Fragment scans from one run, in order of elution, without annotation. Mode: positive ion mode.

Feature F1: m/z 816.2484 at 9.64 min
m/z	814.5393	117.0951	99.0860	87.0502	175.1371	157.1261	233.1778	518.3502	563.3782	380.2491	460.3028	679.4616	389.2534	795.5411	433.2869	467.3084	737.5049	496.3272	447.2972	402.2592	525.3523	431.2816
RelativeIntensity	999	155	152	139	127	112	111	97	89	89	89	85	82	78	76	76	74	74	73	72	70	70

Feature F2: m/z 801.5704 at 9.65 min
m/z	798.5552	798.8854	525.3525	175.1369	117.0957	447.2943	798.2218	467.3123	438.2873	409.2731	795.5446	679.4621	496.3320	799.2226	389.2494	186.1283	505.3366	554.3717	783.5391	783.8785	737.5065	563.3811
RelativeIntensity	999	731	721	693	685	670	610	564	556	513	510	496	493	479	477	460	449	449	434	415	413	376

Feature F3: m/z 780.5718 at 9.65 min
m/z	467.3119	409.2709	496.3346	438.2886	525.3553	447.2947	175.1377	679.4595	737.5061	117.0949	389.2546	554.3727	380.2491	563.3793	583.3964	438.7924	505.3365	496.8352	525.8573	621.4201	467.8162	186.1270
RelativeIntensity	999	914	824	736	733	708	700	686	664	656	613	613	584	571	570	559	558	529	525	519	503	416

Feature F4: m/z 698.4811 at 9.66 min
m/z	117.0960	115.0804	226.9567	175.1353	99.0833	677.9573	496.3398	389.2504	695.4666	447.2870	525.3523	87.0499	511.3362	621.4224	562.3710	583.8992	679.4612	215.1530	489.3169	157.1285	678.2118	409.2626
RelativeIntensity	999	550	531	473	458	451	446	429	403	396	362	345	323	314	289	280	280	270	270	268	268	263

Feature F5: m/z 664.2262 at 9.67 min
m/z	662.7034	175.1374	525.3519	662.4484	409.2733	468.3010	496.3255	467.3100	526.3500	438.7959	87.0491	547.3624	565.3640	497.3259	468.8048	555.3676	621.4238	226.9542	661.4557	613.9094	563.3787	410.2543
RelativeIntensity	999	932	659	608	566	566	533	520	506	464	437	429	429	424	416	416	399	397	391	370	355	345

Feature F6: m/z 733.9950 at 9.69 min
m/z	733.9949	157.1270	99.0853	117.0953	679.4509	87.0496	175.1402	714.4923	233.1799	714.2351	215.1718	133.0895	226.9536	689.4528	389.2536	115.0831	714.9991	592.3964	583.9097	525.8480	549.3425	713.9888
RelativeIntensity	999	375	184	184	146	143	127	127	113	101	85	84	80	74	73	70	67	66	64	63	63	63

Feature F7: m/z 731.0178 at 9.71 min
m/z	727.9796	727.4777	728.9991	175.1373	728.4865	157.1272	117.0953	714.2283	115.0801	87.0488	710.4915	417.2679	729.5013	99.0855	226.9539	699.4774	447.2917	233.1793	525.8509	688.4632	505.3287	603.4100
RelativeIntensity	999	871	573	506	506	471	463	355	296	258	241	236	225	216	211	210	203	195	168	163	158	158

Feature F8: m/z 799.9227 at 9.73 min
m/z	496.3346	467.3121	438.2906	447.2954	175.1379	409.2685	380.2489	737.5024	795.5465	525.3561	554.3791	117.0963	525.8547	505.3381	583.3967	233.1788	389.2543	679.4687	186.1290	621.4222	798.2179	467.8128
RelativeIntensity	999	778	766	688	670	653	631	621	620	610	582	512	495	489	488	471	467	457	454	439	434	393

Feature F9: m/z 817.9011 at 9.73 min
m/z	817.9001	815.0415	814.5425	467.3117	117.0959	496.3325	815.5477	431.2792	460.3044	175.1375	518.3447	447.2981	409.2711	438.2914	402.2631	737.5016	525.3566	491.3197	489.3268	607.4091	679.4661	547.3640
RelativeIntensity	999	182	176	132	131	96	93	89	87	81	79	76	75	75	74	73	70	68	68	68	67	67

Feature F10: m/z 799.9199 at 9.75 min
m/z	467.3124	438.2891	496.3307	447.2928	525.3534	117.0956	389.2519	175.1369	795.5451	409.2680	233.1770	380.2483	554.3729	737.5052	496.8357	505.3370	621.4192	583.3991	679.4627	554.8727	467.8138	186.1261
RelativeIntensity	999	873	828	822	767	756	671	661	628	622	619	617	604	554	536	493	481	469	466	448	438	431

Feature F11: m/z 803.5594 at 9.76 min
m/z	803.5583	438.2890	467.3091	409.2685	496.3308	117.0957	447.2948	525.3482	554.3746	795.5446	389.2544	380.2464	737.5033	679.4623	175.1377	496.8344	563.3795	525.8552	438.7928	505.3369	621.4185	467.8138
RelativeIntensity	999	286	259	256	231	207	197	197	190	169	151	150	148	134	132	120	118	116	115	115	113	113

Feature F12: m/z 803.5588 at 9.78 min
m/z	803.5575	438.2891	467.3109	409.2690	554.3735	795.5433	496.3324	447.2934	117.0951	525.3528	505.3349	438.7927	496.8331	737.4986	679.4595	389.2524	467.8092	612.4141	233.1776	525.8529	583.3942	563.3768
RelativeIntensity	999	311	303	251	247	221	205	204	203	189	161	157	153	152	148	145	142	140	134	131	129	127

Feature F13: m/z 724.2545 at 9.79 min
m/z	117.0961	721.4901	525.3482	233.1796	115.0789	175.1350	87.0493	562.3765	133.0919	555.3638	99.0867	519.3389	563.3740	621.4107	720.9972	585.3732	554.8798	431.2762	467.3189	721.9785	541.8379	591.3890
RelativeIntensity	999	573	552	517	508	475	468	382	380	373	326	317	312	312	307	289	272	268	265	259	256	251

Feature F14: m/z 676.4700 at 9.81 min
m/z	175.1365	117.0939	525.3543	447.2979	438.2894	583.3916	409.2751	403.2514	525.8570	233.1759	496.3340	490.3147	519.3322	157.1250	389.2458	563.3786	667.4246	461.2981	554.3751	491.3138	548.8504	435.2552
RelativeIntensity	999	898	789	764	726	641	629	626	602	598	590	576	561	539	539	520	500	484	469	467	450	448

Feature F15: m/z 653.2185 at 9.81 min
m/z	651.6942	651.4489	438.2883	117.0951	496.3331	467.3143	525.3558	438.7881	380.2483	175.1373	475.3086	409.2656	621.4169	554.8783	518.3456	563.3760	446.2884	562.3743	417.2651	562.8742	504.3200	649.4397
RelativeIntensity	999	689	399	376	360	319	303	281	279	266	258	226	225	219	207	201	199	197	190	190	189	185

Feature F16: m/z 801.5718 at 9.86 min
m/z	175.1371	467.3114	496.3318	117.0954	438.2886	737.5019	447.2938	795.5427	409.2722	505.3392	525.3545	233.1771	621.4199	554.3741	679.4625	389.2528	496.8348	563.3788	186.1285	467.8138	525.8571	583.3965
RelativeIntensity	999	999	971	933	898	862	857	854	811	780	751	731	694	680	677	665	647	585	561	557	530	518

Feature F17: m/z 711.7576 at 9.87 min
m/z	175.1370	709.7386	117.0956	186.1279	709.9913	710.2358	709.4969	467.8041	612.4243	157.1277	115.0800	467.3051	133.0930	447.2711	554.3726	692.4769	584.3849	555.3663	461.2994	525.3522	99.0841	405.2492
RelativeIntensity	999	735	662	580	557	468	400	377	370	366	364	353	343	337	328	326	313	307	305	294	290	279

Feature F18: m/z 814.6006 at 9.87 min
m/z	175.1367	117.0956	431.2871	467.3093	409.2687	186.1276	99.0861	438.2884	518.3494	157.1250	525.3528	402.2596	496.3279	547.3628	233.1777	460.3043	389.2569	433.2789	489.8225	505.3396	489.3287	554.3723
RelativeIntensity	999	793	753	742	726	643	615	608	605	588	545	537	529	512	503	475	459	437	434	419	417	417

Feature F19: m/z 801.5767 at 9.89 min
m/z	117.0961	467.3116	175.1376	438.2907	447.2955	496.3321	795.5471	737.5052	679.4644	525.3538	621.4187	505.3387	554.3744	233.1786	563.3788	389.2554	409.2716	186.1289	496.8358	380.2503	612.4213	467.8148
RelativeIntensity	999	902	732	689	688	680	679	674	625	593	581	575	550	546	531	526	506	433	412	385	352	352

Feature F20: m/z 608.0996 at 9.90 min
m/z	117.0968	409.2706	605.3864	175.1371	380.2448	447.2940	467.3094	525.8522	389.2647	87.0516	438.2888	313.1994	444.7766	467.8051	604.4115	371.2511	291.2193
RelativeIntensity	999	735	709	661	661	635	610	558	519	514	437	419	402	376	372	363	359

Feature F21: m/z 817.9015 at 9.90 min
m/z	817.9024	117.0954	467.3094	157.1276	496.3336	460.3089	505.3361	489.3220	547.3653	518.3435	431.2845	433.2741	815.0486	679.4590	409.2714	795.5518	373.2396	554.3755	621.4196	723.4930	186.1264	737.5040
RelativeIntensity	999	159	120	113	110	101	98	96	91	87	86	83	82	79	79	79	78	78	78	78	76	73

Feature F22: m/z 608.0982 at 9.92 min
m/z	117.0966	389.2566	447.2945	87.0503	175.1394	496.8394	409.2759	371.2456	605.4160	200.9565	331.2109	467.3154	322.8674	351.2336	467.8176	429.2845	387.2473	605.3817	438.2904
RelativeIntensity	999	751	648	576	525	502	486	474	434	423	415	411	391	379	379	348	344	340	312

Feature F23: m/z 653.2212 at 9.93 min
m/z	651.4505	651.6935	554.3748	438.2918	525.3521	612.4173	409.2722	496.8282	389.2517	496.3309	583.8980	417.2681	447.2980	467.3106	380.2474	475.3011	621.4233	175.1382	554.8796	467.8095	405.2509	637.4158
RelativeIntensity	999	914	514	506	472	393	362	331	325	319	319	318	312	308	296	258	258	253	252	238	230	227

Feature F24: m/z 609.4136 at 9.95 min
m/z	609.4157	117.0963	505.3358	175.1402	496.8345	467.3096	409.7733	438.2935	409.2705	389.2534	447.2878	563.3863	157.1072	371.2425	525.3369	233.1804	351.2264	429.2835	331.2025	467.8121	496.3405	444.7726
RelativeIntensity	999	141	111	96	86	75	72	67	62	60	54	49	48	48	45	45	45	45	42	42	42	41

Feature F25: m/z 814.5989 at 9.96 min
m/z	117.0957	175.1368	467.3131	115.0800	525.3547	489.3261	576.3860	447.2946	781.5318	431.2830	518.3455	99.0846	547.3637	438.2944	737.5037	186.1267	460.3013	679.4612	583.3934	157.1287	402.2653	795.5413
RelativeIntensity	999	826	695	639	592	589	575	559	558	539	513	508	480	467	467	460	458	453	434	428	428	405

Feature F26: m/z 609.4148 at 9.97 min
m/z	609.4171	117.0967	87.0490	467.3086	496.3316	175.1374	603.4034	233.1760	429.2864	554.3657	380.2470	525.3478	505.3397	467.8095	409.2817	351.2254	606.4301	200.9560	438.7888
RelativeIntensity	999	114	94	83	83	73	72	70	69	69	62	62	60	53	53	51	50	47	47

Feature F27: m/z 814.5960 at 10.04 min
m/z	175.1379	117.0945	467.3105	373.2414	460.3008	438.2938	518.3435	157.1288	496.3294	409.2687	737.5031	525.3553	621.4139	186.1278	87.0481	389.2574	447.2902	433.2769	380.2496	402.2627	795.5531	157.1078
RelativeIntensity	999	844	831	699	644	639	568	540	518	474	468	466	461	459	456	456	456	452	444	427	424	422

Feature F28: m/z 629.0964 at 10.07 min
m/z	629.0986	117.0967	158.9677	175.1352	226.9564	438.2981	447.3005	255.1570	186.1280	409.2740	233.1806	380.8271	313.2029	627.4430	132.9917	621.4214
RelativeIntensity	999	109	108	93	92	76	68	66	63	62	57	56	52	50	45	44

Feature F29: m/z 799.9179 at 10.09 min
m/z	467.3109	496.3314	438.2888	117.0954	525.3514	409.2682	554.3750	795.5438	175.1365	679.4602	389.2535	447.2954	380.2481	737.5027	621.4176	467.8115	583.3965	563.3767	496.8356	505.3340	99.0855	525.8546
RelativeIntensity	999	977	897	888	842	777	739	674	670	619	606	594	587	544	527	525	521	516	515	483	470	440

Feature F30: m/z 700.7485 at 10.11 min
m/z	698.4552	698.9549	699.2298	117.0959	226.9537	175.1370	157.1263	496.3330	380.2493	87.0486	525.3599	453.7965	533.3487	233.1760	547.3620	438.2881	431.7809	446.2858	366.2296	115.0820	439.2846	511.8361
RelativeIntensity	999	908	457	433	426	410	350	335	325	317	305	255	245	237	237	221	212	207	201	200	195	195

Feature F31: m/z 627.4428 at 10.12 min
m/z	226.9538	158.9688	175.1363	216.9260	233.1792	117.0963	429.2841	313.1947	447.2967	81.0364	621.4216	382.8322	496.8380	563.3797	389.2549	400.8466	505.3440	487.3279
RelativeIntensity	999	996	992	731	623	567	428	372	355	327	306	296	292	289	285	279	279	271

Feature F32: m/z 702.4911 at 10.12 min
m/z	226.9549	699.4669	117.0955	175.1349	699.9741	699.2282	698.9606	467.3064	554.3735	438.2918	157.1270	233.1783	447.2921	583.3904	186.1295	496.3300	177.1184	468.3083	555.8701	505.3298	584.3871	409.2698
RelativeIntensity	999	894	812	745	722	592	585	492	489	477	451	423	389	386	382	366	332	331	324	316	316	311

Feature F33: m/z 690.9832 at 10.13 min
m/z	688.4691	688.2211	87.0504	688.7241	175.1380	689.4496	117.0960	687.9708	688.9715	157.1256	216.9290	226.9572	447.2932	504.3305	482.3227	424.2704	438.3002	496.3320	431.2855	467.8195	467.3049	511.3406
RelativeIntensity	999	666	643	640	575	567	539	510	468	395	344	344	343	322	298	293	276	274	264	261	260	258

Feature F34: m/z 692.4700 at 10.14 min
m/z	692.4739	496.8339	117.0968	226.9560	175.1373	689.4517	554.3719	87.0503	438.2902	688.9776	99.0851	526.3468	447.2944	679.4575	157.1255	467.3079	438.7900	563.3739	373.2426	671.4571	461.3029	496.3390
RelativeIntensity	999	213	201	198	167	165	156	155	147	145	140	139	133	131	130	130	128	128	125	124	123	122

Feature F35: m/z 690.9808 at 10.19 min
m/z	117.0954	688.2159	688.4664	688.7207	447.2957	689.4481	216.9262	226.9585	687.9658	438.2891	688.9637	99.0860	664.4385	133.0887	157.1255	233.1784	511.3358	493.2954	467.3138	87.0493	432.2720	679.4504
RelativeIntensity	999	599	570	547	524	513	493	395	390	386	382	374	371	356	346	331	309	306	293	283	282	275

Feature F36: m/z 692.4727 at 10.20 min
m/z	692.4717	226.9534	117.0969	87.0488	438.2912	525.3511	175.1369	409.2703	563.3759	496.3343	216.9251	612.4126	447.2963	467.3120	99.0857	115.0779	435.2571	540.3602	518.3394	606.3983	569.8834	664.4402
RelativeIntensity	999	282	247	190	184	182	160	157	152	151	143	140	129	127	126	125	120	115	112	110	110	109

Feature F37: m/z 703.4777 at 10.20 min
m/z	703.4788	226.9533	525.3554	175.1368	117.0954	431.2782	518.3465	380.2473	467.3079	512.3289	157.1265	505.3345	467.8139	612.9168	679.4658	409.2676	438.2893	233.1781	87.0494	496.3274	554.3757	235.1629
RelativeIntensity	999	359	260	215	206	195	186	168	168	159	158	155	152	148	147	146	142	141	140	140	138	136

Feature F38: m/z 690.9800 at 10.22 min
m/z	117.0958	688.4678	175.1393	438.2964	688.7170	688.2276	115.0793	525.3519	689.4522	226.9553	519.3360	467.3099	389.2524	99.0860	687.9658	447.2914	424.2723	547.3608	554.3774	505.3351	438.7957	157.1268
RelativeIntensity	999	607	596	562	551	543	488	484	484	473	470	445	437	416	411	401	386	379	379	374	370	367

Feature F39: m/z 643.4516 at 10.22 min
m/z	640.4136	641.4172	640.9115	175.1371	525.3489	409.2745	641.9380	117.0958	438.2904	389.2545	115.0792	361.2250	99.0853	438.7898	390.8539	157.1270	467.3134	621.4194	81.0362	482.8186	496.3314	447.2915
RelativeIntensity	999	788	746	414	387	327	288	234	230	224	208	197	187	187	174	162	160	160	158	158	157	155

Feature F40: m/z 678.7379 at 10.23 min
m/z	438.2916	467.3111	389.2556	115.0806	409.2706	117.0959	505.3339	439.2794	583.3898	402.2639	675.4513	489.3153	677.2026	157.1060	562.3708	613.4133	435.2890	526.3452	518.3445	175.1387	99.0854	612.9146
RelativeIntensity	999	915	904	839	839	804	804	667	663	660	660	633	633	564	560	560	557	557	549	545	541	541

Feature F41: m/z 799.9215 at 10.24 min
m/z	496.3327	438.2902	525.3546	467.3120	117.0957	175.1369	409.2712	554.3737	795.5496	447.2946	679.4608	505.3384	737.5010	389.2538	186.1288	563.3768	496.8326	621.4186	233.1777	467.8152	583.3961	612.4130
RelativeIntensity	999	885	841	818	816	683	666	643	627	623	616	578	542	539	511	497	478	472	453	449	442	439

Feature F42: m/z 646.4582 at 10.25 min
m/z	644.6906	644.4415	644.9419	117.0971	409.2689	175.1372	467.3113	409.7736	424.2794	389.2525	233.1760	447.2989	525.3558	496.3322	467.8153	554.3777	583.3960	644.6197	621.4216	313.2068	186.1297	482.3117
RelativeIntensity	999	719	667	136	131	99	90	81	76	74	73	73	62	61	60	60	59	59	59	55	54	54

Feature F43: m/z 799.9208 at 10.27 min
m/z	117.0957	467.3096	438.2902	496.3303	175.1365	409.2692	525.3531	679.4618	554.3740	795.5464	737.5030	447.2937	467.8128	621.4212	583.3923	496.8336	563.3751	233.1777	380.2479	389.2540	554.8770	505.3336
RelativeIntensity	999	976	828	821	738	675	628	606	597	573	563	544	524	483	478	455	446	442	441	440	435	429

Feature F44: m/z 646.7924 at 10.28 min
m/z	644.6889	644.9387	644.4406	645.1923	117.0959	612.4135	175.1394	583.3950	496.3273	371.2465	186.1293	438.2871	554.3738	525.3528	467.3125	447.2931	99.0869	505.3381	644.6074	157.1269	115.0788	563.3771
RelativeIntensity	999	813	619	392	148	111	100	93	82	74	71	70	69	68	66	63	61	57	57	57	54	53

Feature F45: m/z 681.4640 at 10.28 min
m/z	681.4626	679.4619	554.3733	678.4185	447.2915	438.2900	117.0959	621.4188	496.3297	108.0899	526.3417	563.3737	467.3100	583.4006	505.3439	439.2887	175.1372	518.3468	598.3959	446.2868	533.3428	381.2411
RelativeIntensity	999	359	264	207	197	182	179	174	165	158	158	156	138	138	136	135	132	129	128	128	128	125

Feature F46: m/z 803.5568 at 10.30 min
m/z	803.5541	438.2869	467.3098	496.3303	525.3514	447.2931	554.3726	409.2685	795.5424	737.5009	505.3360	679.4575	117.0956	496.8340	175.1362	525.8560	380.2458	438.7928	554.8729	389.2527	563.3751	621.4169
RelativeIntensity	999	290	260	252	245	230	204	202	185	175	170	164	157	155	147	137	135	132	131	125	121	121

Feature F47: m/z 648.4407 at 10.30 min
m/z	648.4444	644.9411	645.1884	645.4377	117.0957	175.1376	505.3364	447.2906	233.1790	313.2028	646.4305	646.9264	525.3534	644.6840	409.2686	115.0789	216.9261	389.2522	186.1259	371.2381	496.3254	226.9538
RelativeIntensity	999	424	191	190	142	132	108	103	100	86	81	79	71	67	63	57	54	52	47	45	45	42

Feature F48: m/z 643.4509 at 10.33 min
m/z	640.4100	640.9100	117.0964	175.1373	641.4260	496.3330	563.3761	621.4194	554.3716	467.3105	641.9293	389.2504	489.3285	438.2982	233.1766	429.2842	505.3332	331.2105	482.3194	371.2411	409.2685	540.8657
RelativeIntensity	999	680	663	549	537	387	303	290	271	270	269	257	253	250	249	236	217	203	202	200	198	193

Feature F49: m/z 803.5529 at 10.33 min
m/z	803.5579	438.2896	409.2674	496.3308	467.3105	554.3734	525.3542	389.2518	795.5432	117.0959	447.2936	679.4604	583.3926	737.4998	505.3370	380.2476	175.1363	438.7906	496.8336	621.4223	563.3740	796.5494
RelativeIntensity	999	285	250	239	231	209	197	184	163	158	155	153	152	152	150	145	144	140	135	130	128	113

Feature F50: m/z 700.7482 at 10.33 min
m/z	698.4525	698.9562	226.9545	117.0959	380.2523	681.2089	467.3071	496.3307	175.1379	447.2947	599.3921	681.4672	158.9675	653.4106	699.2205	680.9621	157.1274	233.1785	554.3695	595.3771	409.2595	679.4591
RelativeIntensity	999	671	648	395	350	349	327	323	286	276	263	247	244	243	240	227	225	221	220	217	210	202

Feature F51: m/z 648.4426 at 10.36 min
m/z	648.4415	644.9448	645.1896	117.0949	645.4393	646.4252	644.6902	175.1376	233.1779	438.2841	389.2467	583.8976	467.3107	563.3699	525.8544	87.0503	226.9556	409.2690	186.1255	505.3302	429.2805	632.4269
RelativeIntensity	999	470	323	166	141	133	100	94	94	86	71	69	65	61	61	58	58	58	56	51	51	48

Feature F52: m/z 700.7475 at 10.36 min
m/z	226.9545	698.4512	698.9635	117.0942	681.4600	175.1382	467.3080	681.2109	496.3273	679.4573	525.3592	157.1267	99.0859	233.1797	554.3690	409.2680	641.4305	389.2545	363.2014	641.9339	81.0359	438.2847
RelativeIntensity	999	994	762	576	422	398	384	369	364	346	274	267	263	258	250	247	224	221	206	201	199	189

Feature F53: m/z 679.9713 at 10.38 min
m/z	677.4107	677.4615	678.4032	117.0962	438.2889	87.0494	677.2150	447.2945	175.1350	676.9595	525.3549	677.7115	467.3119	496.3320	468.3010	157.1271	612.4104	505.3335	371.2398	410.2631	677.9601	233.1766
RelativeIntensity	999	415	384	376	300	292	290	273	269	266	250	248	222	216	203	202	201	187	186	185	184	179

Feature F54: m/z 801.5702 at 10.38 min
m/z	438.2896	117.0953	737.5040	467.3097	621.4152	525.3494	447.2953	496.3283	554.3716	505.3345	175.1366	186.1281	563.3763	795.5434	583.3950	525.8536	679.4581	409.2643	389.2519	467.8130	380.2477	233.1783
RelativeIntensity	999	940	846	844	821	817	789	783	737	716	710	660	651	635	624	621	609	583	576	571	558	536

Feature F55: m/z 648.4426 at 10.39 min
m/z	648.4404	644.9393	117.0954	645.1891	646.4247	645.4352	644.6899	646.9343	645.6892	233.1783	158.9692	175.1360	389.2484	467.3197	525.3557	554.3756	525.8525	313.1995	583.8903	409.2679	429.2852	87.0484
RelativeIntensity	999	390	235	225	179	172	121	104	84	68	63	61	61	61	59	59	53	49	49	48	45	45

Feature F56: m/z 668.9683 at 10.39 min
m/z	226.9542	666.4473	666.7056	667.4544	666.9540	666.2061	158.9681	665.9575	438.7914	666.7818	87.0495	648.1063	496.3288	667.1180	467.3101	667.1992	591.3941	157.1229	352.8402	648.4377	175.1370	475.3099
RelativeIntensity	999	955	745	618	548	470	432	400	350	340	280	280	274	274	233	228	226	223	218	218	189	185

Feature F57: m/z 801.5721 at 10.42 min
m/z	117.0953	467.3128	496.3332	438.2883	409.2698	679.4625	447.2933	175.1367	795.5452	525.3501	583.3909	737.5011	233.1771	505.3362	621.4202	186.1272	554.3750	389.2496	157.1252	563.3708	438.7908	796.5496
RelativeIntensity	999	960	833	798	751	706	705	674	658	650	567	554	548	525	502	501	487	472	464	442	417	393

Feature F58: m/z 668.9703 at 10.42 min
m/z	226.9550	667.4564	666.4459	666.7067	666.2106	158.9689	667.1216	666.9556	87.0482	665.9562	667.1985	447.2896	467.3083	554.3694	352.8417	525.3599	117.0963	115.0812	475.3091	666.7811	496.3265	108.0916
RelativeIntensity	999	938	729	600	540	433	389	360	356	351	344	253	238	226	194	194	193	192	189	187	182	180

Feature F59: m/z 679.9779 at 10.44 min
m/z	677.4105	678.4178	677.2169	186.1304	677.7224	117.0961	613.4183	380.2521	554.3752	99.0869	175.1376	496.3364	410.2607	215.1479	505.3423	467.3110	87.0494	438.7904	497.3234	670.4500	555.3669	453.2959
RelativeIntensity	999	497	492	407	352	336	318	302	296	288	281	280	273	269	261	256	252	248	239	238	235	229

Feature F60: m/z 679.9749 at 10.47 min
m/z	677.4095	677.2161	117.0955	678.4149	409.2682	468.3063	467.3108	676.9684	555.3672	583.3947	447.2954	677.7144	389.2534	526.3546	496.3373	525.3476	410.2625	505.3360	554.3774	438.2919	623.4071	497.3272
RelativeIntensity	999	583	576	574	517	387	368	354	329	311	310	308	299	297	294	283	281	280	277	268	261	242

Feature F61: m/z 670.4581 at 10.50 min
m/z	667.7914	667.4549	670.4545	668.1243	668.4615	117.0942	667.1129	226.9542	157.1246	447.2993	438.2901	380.2481	496.3238	175.1376	467.3133	505.3379	417.2585	409.2736	547.3708	562.3674	583.3909	158.9677
RelativeIntensity	999	940	678	558	234	202	156	142	124	120	120	113	106	100	98	93	91	90	87	87	85	82

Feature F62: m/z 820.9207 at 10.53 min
m/z	175.1373	117.0953	496.3306	467.3088	447.2921	795.5402	525.3531	380.2488	505.3375	409.2675	438.2882	554.3740	233.1782	679.4627	157.1264	438.7867	389.2550	583.3980	641.4329	737.5056	525.8489	554.8716
RelativeIntensity	999	949	913	895	813	773	747	664	646	643	643	606	605	596	588	557	537	505	496	496	484	453

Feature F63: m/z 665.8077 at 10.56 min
m/z	117.0963	226.9579	87.0499	438.2899	447.2947	175.1365	467.3093	525.3533	496.3318	233.1795	186.1287	380.2464	621.4276	554.3758	409.7693	505.3415	563.3767	389.2515	313.2020	525.8502	255.1613	215.1467
RelativeIntensity	999	931	872	817	685	668	642	616	599	578	571	560	512	475	439	439	416	408	380	352	347	342

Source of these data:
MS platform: impact
Study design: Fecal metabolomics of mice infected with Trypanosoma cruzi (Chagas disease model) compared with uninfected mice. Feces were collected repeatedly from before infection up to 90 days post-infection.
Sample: method: LC-MS C18 positive ESI, maXis Impact; run type: blank
Tags: Chagas, fecal, Trypanosoma cruzi
